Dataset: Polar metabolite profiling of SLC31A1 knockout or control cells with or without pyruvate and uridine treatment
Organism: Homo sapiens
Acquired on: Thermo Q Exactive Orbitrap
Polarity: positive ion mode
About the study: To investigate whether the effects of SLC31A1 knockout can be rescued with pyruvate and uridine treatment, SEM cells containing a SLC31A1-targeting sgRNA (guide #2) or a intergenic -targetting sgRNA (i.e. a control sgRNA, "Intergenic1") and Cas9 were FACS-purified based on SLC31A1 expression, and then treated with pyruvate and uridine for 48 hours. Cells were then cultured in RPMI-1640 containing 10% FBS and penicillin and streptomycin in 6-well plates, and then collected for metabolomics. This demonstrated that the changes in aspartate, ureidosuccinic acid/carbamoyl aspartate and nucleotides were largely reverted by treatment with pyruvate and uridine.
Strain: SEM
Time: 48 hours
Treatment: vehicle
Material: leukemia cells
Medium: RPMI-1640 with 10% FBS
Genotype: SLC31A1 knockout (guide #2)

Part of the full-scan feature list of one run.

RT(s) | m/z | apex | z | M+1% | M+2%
335 | 187.071 | 7.8e4 | - | - | -
335 | 112.051 | 5.9e4 | - | - | -
337 | 315.118 | 2.1e5 | - | - | -
337 | 286.091 | 1.6e5 | - | - | -
337 | 347.096 | 8.9e4 | - | - | -
337 | 205.118 | 8.2e4 | - | - | -
337 | 246.170 | 6.2e4 | - | - | -
337 | 187.180 | 5.3e4 | - | - | -
337 | 270.103 | 3.5e4 | - | - | -
337 | 142.123 | 3.5e4 | - | - | -
337 | 266.088 | 3.1e4 | - | - | -
337 | 732.549 | 3.0e4 | - | - | -
338 | 206.066 | 1.2e5 | - | - | -
338 | 217.071 | 7.0e4 | - | - | -
338 | 79.029 | 6.3e4 | - | - | -
338 | 152.016 | 4.5e4 | - | - | -
338 | 251.095 | 4.5e4 | - | - | -
338 | 207.061 | 4.1e4 | - | - | -
338 | 513.085 | 3.8e4 | - | - | -
338 | 197.056 | 3.5e4 | - | - | -
340 | 127.073 | 9.0e4 | - | - | -
340 | 259.092 | 7.9e4 | - | - | -
340 | 142.074 | 5.2e4 | - | - | -
340 | 417.019 | 5.0e4 | - | - | -
340 | 314.134 | 4.2e4 | - | - | -
340 | 198.185 | 4.0e4 | - | - | -
340 | 227.055 | 3.7e4 | - | - | -
340 | 200.165 | 3.6e4 | - | - | -
340 | 290.095 | 3.2e4 | - | - | -
340 | 209.154 | 2.9e4 | - | - | -
341 | 139.050 | 6.6e4 | - | - | -
341 | 679.003 | 6.4e4 | - | - | -
341 | 240.142 | 5.4e4 | - | - | -
341 | 217.082 | 5.3e4 | - | - | -
341 | 132.142 | 5.3e4 | - | - | -
341 | 312.118 | 5.1e4 | - | - | -
341 | 185.083 | 5.0e4 | - | - | -
341 | 272.124 | 5.0e4 | - | - | -
341 | 452.321 | 4.8e4 | - | - | -
341 | 136.039 | 4.7e4 | - | - | -
